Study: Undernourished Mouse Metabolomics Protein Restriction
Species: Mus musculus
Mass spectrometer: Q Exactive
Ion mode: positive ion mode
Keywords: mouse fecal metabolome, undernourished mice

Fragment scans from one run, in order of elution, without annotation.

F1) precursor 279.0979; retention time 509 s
strong (>30%): 149.0261 219.0609 279.0980
medium (5-30%): 91.0559 92.0510 108.0464 124.0897 201.0500 204.0476
weak (<5%): 57.0711 59.9303 81.0715 84.0826 105.0719 117.0722 124.0357 151.8972 156.0144 171.0102 171.0380 173.0548 192.0929 211.0937 233.1370

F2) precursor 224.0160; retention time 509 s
strong (>30%): 93.0716 113.9658 141.9612 159.9721
medium (5-30%): 56.9435 58.0664 72.9384 79.0556 90.9493 91.0559 97.9705 121.0673 131.9767 155.9777 165.0577 177.9597 200.9762
weak (<5%): 60.0821 73.0660 74.9541 83.9314 84.9389 88.9337 95.0506 96.9393 99.9498 102.9498 105.0467 114.9501 118.9448 119.0518 132.9607 137.9662 156.9854 159.9501 182.9891

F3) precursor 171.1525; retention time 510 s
strong (>30%): 72.0457 89.0726 171.1522
medium (5-30%): 55.0556 83.0870
weak (<5%): 100.1135

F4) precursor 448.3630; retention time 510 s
strong (>30%): 151.0781 430.3520
medium (5-30%): 95.0873 122.0746 123.0827 150.0704 152.0853 191.1098 412.3398 448.3607
weak (<5%): 67.0556 76.0297 93.0716 107.0508 112.0777 117.8537 131.1289 164.0858 177.0937

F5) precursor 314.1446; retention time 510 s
strong (>30%): 268.1016
medium (5-30%): 184.1154 212.1109 286.1118
weak (<5%): 314.1443

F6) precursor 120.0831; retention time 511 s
strong (>30%): 103.0562 120.0831
medium (5-30%): 93.0717
weak (<5%): 87.9159 91.0557

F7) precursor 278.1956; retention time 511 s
strong (>30%): 91.0560 105.0719 278.1954
medium (5-30%): 84.0823 88.0121 117.0723 155.0884 191.0889 201.0491 205.1042 218.1128 219.0607 233.1358
weak (<5%): 70.9187 114.9292 124.0897 179.0892 181.8966

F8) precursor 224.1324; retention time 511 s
strong (>30%): 93.0715 113.9658 141.9613 159.9722 224.1321
medium (5-30%): 56.9435 58.0664 72.9384 79.0557 91.0558 97.9706 114.9504 121.0670 131.9769 155.9774 165.0575 177.9599 200.9758
weak (<5%): 60.0821 73.0663 84.9390 90.9494 95.0509 95.1058 96.9395 102.9502 105.0471 118.9449 119.0513 132.9610 137.9670 153.9619 156.9856 159.9498 182.9886

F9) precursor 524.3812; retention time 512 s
strong (>30%): 86.0980 104.1089 184.0768 524.3801
medium (5-30%): 60.0821 125.0021 506.3698
weak (<5%): 57.0711 71.0744 71.0868 81.0714 95.0868 98.9859 165.0939 226.7650 430.0674 443.3625 461.3700

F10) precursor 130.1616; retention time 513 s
strong (>30%): 88.1137 130.1615
medium (5-30%): 57.0712 74.0977 78.0002 87.0056
weak (<5%): 74.0250 84.0459 84.0824 85.0661 86.0980 96.0111 113.9657

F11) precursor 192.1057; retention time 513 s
strong (>30%): 120.0829 146.0991
medium (5-30%): 91.0559 103.0562 105.0718 107.0513 118.0672 129.0723 192.1052
weak (<5%): 73.0779 117.0595 119.0516 131.0513 131.0757 144.0833 164.1101

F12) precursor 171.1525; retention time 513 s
strong (>30%): 72.0458 89.0726 171.1524
medium (5-30%): 55.0556 83.0871 100.1143
weak (<5%): 85.1109 88.9096

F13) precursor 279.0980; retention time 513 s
strong (>30%): 149.0263 219.0613 279.0983
medium (5-30%): 92.0512 108.0465 117.0724 124.0895 156.0144 173.0547 201.0503 204.0477
weak (<5%): 60.9632 88.0098 91.0557 105.0718 118.0756 169.9255 213.1184 233.1378 234.1407

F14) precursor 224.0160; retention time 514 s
strong (>30%): 93.0717 113.9659 141.9613 159.9723
medium (5-30%): 56.9435 58.0665 60.0821 72.9385 79.0557 91.0558 97.9707 121.0673 131.9767 155.9779 156.9858 165.0578 177.9599 200.9763
weak (<5%): 73.0663 74.9543 83.9315 84.9389 88.9336 90.9495 96.9396 102.9501 105.0472 114.9505 118.9450 119.0513 130.9686 132.9615 137.9668 154.9930 159.9503 182.9884

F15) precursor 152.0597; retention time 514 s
strong (>30%): 152.0595
medium (5-30%): 88.0060 105.0717 110.0370 135.0327
weak (<5%): 65.9876 97.0114 115.9662 128.0474

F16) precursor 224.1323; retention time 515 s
strong (>30%): 113.9658 141.9611 159.9720 224.1319
medium (5-30%): 56.9435 58.0664 72.9384 79.0557 91.0556 93.0716 97.9705 121.0671 131.9767 155.9776 165.0576 177.9593 200.9760
weak (<5%): 55.9356 60.0821 74.9541 77.0401 84.9392 88.9337 89.9414 90.9492 96.9393 102.9499 103.0562 114.9504 118.9448 119.0518 130.9691 132.9614 137.9665 156.9859 182.9882

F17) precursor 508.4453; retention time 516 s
strong (>30%): 165.0941 427.3651
medium (5-30%): 55.0554 57.0712 62.9013 69.0712 83.0869 86.0979 104.1091 205.1266 373.6903 389.3118

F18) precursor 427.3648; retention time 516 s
strong (>30%): 69.0712 165.0940
medium (5-30%): 55.0555 57.0711 81.0714 83.0870 95.0872 97.1029 109.1031 137.0986 149.0989 163.1146 177.0942 191.1105 203.1102 205.1261 427.3640
weak (<5%): 67.0555 71.0868 91.0559 93.0715 107.0875 111.1188 119.0878 121.1033 123.1194 135.0824 159.1197 175.0795 175.1148 179.1102 189.0943 189.1311 219.1414 231.1420 345.2852

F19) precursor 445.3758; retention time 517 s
strong (>30%): 69.0712 165.0940
medium (5-30%): 55.0555 57.0711 81.0714 83.0870 95.0873 97.1030 109.1032 137.0985 149.0988 163.1147 177.0940 191.1100 203.1101 205.1261 427.3642
weak (<5%): 67.0555 71.0868 93.0715 105.0719 107.0873 111.1186 119.0876 121.1034 123.1194 135.0829 139.0779 175.1141 189.0947 189.1307 201.1308 203.1463 219.1419 231.1418 345.2848

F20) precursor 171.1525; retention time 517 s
strong (>30%): 72.0457 89.0725 171.1523
medium (5-30%): 55.0556 83.0870 100.1135
weak (<5%): 152.1942

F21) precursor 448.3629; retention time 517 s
strong (>30%): 151.0781 430.3513
medium (5-30%): 95.0872 122.0746 123.0829 150.0703 152.0861 189.0945 191.1102 412.3397 448.3597
weak (<5%): 55.0555 67.0555 69.0713 81.0712 107.0512 109.1035 119.0957 135.0831 145.0155 163.1146 164.0856 165.0938 176.0880 177.0948

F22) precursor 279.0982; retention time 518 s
strong (>30%): 149.0262 219.0609 279.0979
medium (5-30%): 91.0558 92.0510 105.0716 108.0462 124.0892 156.0143 173.0539 201.0497 204.0477
weak (<5%): 57.0711 65.0397 117.0723 122.0737 204.0956 234.1396

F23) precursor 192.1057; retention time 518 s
strong (>30%): 120.0830 146.0991
medium (5-30%): 103.0559 105.0718 107.0509 118.0671 129.0724 192.1047
weak (<5%): 79.0556 81.0158 91.0560 117.0592 119.0513 128.0649 131.0517 131.0746 140.8666

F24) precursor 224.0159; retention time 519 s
strong (>30%): 113.9658 141.9612 159.9720
medium (5-30%): 56.9435 72.9384 79.0555 91.0561 93.0716 97.9706 121.0672 131.9767 155.9775 165.0576 177.9596 200.9759
weak (<5%): 58.0664 60.0819 73.0661 74.9540 84.0390 84.9391 90.9492 95.0510 96.9392 102.9500 103.0559 114.9503 118.9448 119.0510 132.9606 137.9669 149.0902 156.9854 159.9502 174.9964 182.9885

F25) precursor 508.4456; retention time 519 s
strong (>30%): 165.0940 427.3642
medium (5-30%): 69.0712 83.0870 149.0989 163.1145 177.0943 205.1257
weak (<5%): 55.0555 57.0711 67.0553 71.0868 81.0714 95.0871 97.1028 106.1285 109.1030 111.1189 119.0872 123.1188 137.0987 149.1354 189.0958 189.1307 191.1097 203.1105 203.1466 219.1424 226.0833 233.1577 275.2757 345.2865 367.3253 371.2996 399.3286 445.3785

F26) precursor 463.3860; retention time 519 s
strong (>30%): 165.0940 427.3644
medium (5-30%): 55.0555 69.0712 81.0714 83.0867 95.0872 137.0985 149.0988 163.1147 164.0859 166.0978 177.0943 191.1101 205.1264 444.3646 445.3711
weak (<5%): 57.0712 67.0555 71.0866 97.1031 107.0877 109.1032 111.1189 119.0876 121.0670 121.1032 136.0904 145.1036 159.1188 203.1102 203.1473 219.1423 345.2848 406.9832 463.3838

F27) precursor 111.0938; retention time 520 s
strong (>30%): 111.0937
medium (5-30%): 70.0664
weak (<5%): 68.0509 69.0459 83.0618 87.0055 88.0058 93.0463 94.0667 97.0113

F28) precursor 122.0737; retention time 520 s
strong (>30%): 81.0462 105.0718 122.0736
medium (5-30%): 54.0350 56.0507 82.0540 104.0726
weak (<5%): 52.9506 80.0518 95.0619 105.0469

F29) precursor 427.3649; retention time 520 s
strong (>30%): 69.0712 165.0940
medium (5-30%): 55.0555 57.0711 81.0713 83.0870 95.0873 109.1032 137.0985 149.0988 163.1147 177.0943 191.1101 203.1106 205.1258 427.3645
weak (<5%): 67.0555 71.0869 93.0716 97.1030 105.0718 107.0876 111.1188 119.0879 121.1034 123.1191 135.0835 173.0988 175.1143 179.1101 187.1148 189.0949 203.1473 219.1420 231.1423 345.2852

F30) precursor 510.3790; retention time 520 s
strong (>30%): 104.1088 142.0290
medium (5-30%): 55.0555 57.0711 67.0555 69.0713 71.0869 81.0712 83.0870 86.0979 93.0717 95.0872 97.1031 105.0722 107.0876 109.1033 119.0875 121.1031 125.0021 133.1037 135.1190 147.1196 161.1353 165.0942 166.0974 184.0761 369.3593 428.3671 429.3707
weak (<5%): 60.0820 91.0557 111.1181 149.1350 175.1510 189.1661 201.1661

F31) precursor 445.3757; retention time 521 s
strong (>30%): 165.0941
medium (5-30%): 55.0555 57.0712 69.0712 81.0713 83.0870 95.0874 97.1028 109.1030 137.0983 149.0990 163.1145 177.0944 191.1101 203.1105 205.1259 427.3648
weak (<5%): 67.0556 71.0868 91.0559 93.0716 107.0877 111.1189 119.0878 121.1035 135.0826 135.1195 139.0779 175.1150 187.1145 189.0940 201.1313 219.1419 231.1420 345.2849 445.3764

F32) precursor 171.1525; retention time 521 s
strong (>30%): 72.0457 89.0725 171.1523
medium (5-30%): 55.0555 83.0870
weak (<5%): 100.1139

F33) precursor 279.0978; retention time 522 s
strong (>30%): 149.0264 219.0609 279.0980
medium (5-30%): 92.0510 108.0464 124.0893 156.0141 201.0502 204.0476
weak (<5%): 57.0712 68.0510 79.0552 91.0555 92.0592 105.0718 117.0717 118.0752 122.0742 149.0771 173.0546 213.1174 234.1409

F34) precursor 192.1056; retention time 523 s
strong (>30%): 120.0830 146.0991
medium (5-30%): 91.0558 103.0562 105.0718 118.0675 129.0722 192.1051
weak (<5%): 50.0003 59.9407 79.0556 107.0513 117.0596 119.0513 119.0876 128.0646 164.1095 177.8989

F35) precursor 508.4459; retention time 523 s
strong (>30%): 165.0941 427.3646
medium (5-30%): 57.0711 69.0712 81.0716 83.0870 149.0987 191.1100 205.1261
weak (<5%): 55.0555 67.0552 95.0876 97.1029 104.1084 109.1034 111.1191 123.1189 128.9505 137.0983 137.1347 139.8289 163.1143 175.1142 177.0943 203.1103 214.9610 219.1413 231.1405 237.7927 345.2858 402.9254 423.9124 445.3781

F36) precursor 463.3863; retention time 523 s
strong (>30%): 165.0941
medium (5-30%): 55.0555 57.0711 69.0713 81.0713 83.0871 95.0871 109.1032 137.0981 149.0986 164.0860 166.0972 177.0940 205.1258 427.3639 444.3682 445.3708
weak (<5%): 71.0871 73.9273 76.9479 79.0555 97.1030 111.1192 115.9616 121.0672 136.0910 163.1151 175.1150 191.1101 203.1108 463.3836

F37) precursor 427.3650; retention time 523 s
strong (>30%): 69.0712 165.0941
medium (5-30%): 55.0555 57.0712 81.0714 83.0870 95.0873 97.1031 109.1032 137.0987 149.0990 163.1149 177.0945 191.1109 205.1264 427.3636
weak (<5%): 67.0555 71.0869 93.0717 107.0877 111.1189 119.0877 121.1032 123.1193 135.0824 135.1189 175.1151 177.1311 189.0948 189.1306 203.1101 203.1460 217.1262 219.1419 345.2855 371.3016

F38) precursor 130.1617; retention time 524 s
strong (>30%): 88.1137 130.1615
medium (5-30%): 57.0712 74.0978 87.0056
weak (<5%): 53.0034 70.0665 72.0820 74.0249 78.0002 84.0460 84.0822 86.0981 96.0111 113.9657

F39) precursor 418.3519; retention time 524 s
strong (>30%): 137.0622 177.0941 400.3403
medium (5-30%): 69.0712 81.0713 95.0872 121.0668 136.0544 138.0703 150.0702
weak (<5%): 55.0555 67.0555 79.0555 83.0871 97.1029 107.0512 108.0589 109.0669 109.1030 111.1192 123.0462 123.1191 135.0829 149.0628 149.0988 159.0837 161.0627 162.0704 163.0781 175.0786 189.0942 191.1102 192.1174 217.1250

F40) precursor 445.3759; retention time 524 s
strong (>30%): 165.0941
medium (5-30%): 55.0555 57.0712 69.0712 81.0714 83.0870 95.0874 97.1032 109.1035 137.0986 149.0989 163.1147 177.0942 191.1105 203.1107 205.1260 427.3638
weak (<5%): 67.0555 71.0869 79.0555 93.0715 107.0875 111.1189 119.0873 121.1036 135.0822 139.0783 175.1142 187.1154 189.0941 201.1305 203.1468 217.1260 231.1414 345.2837 445.3752
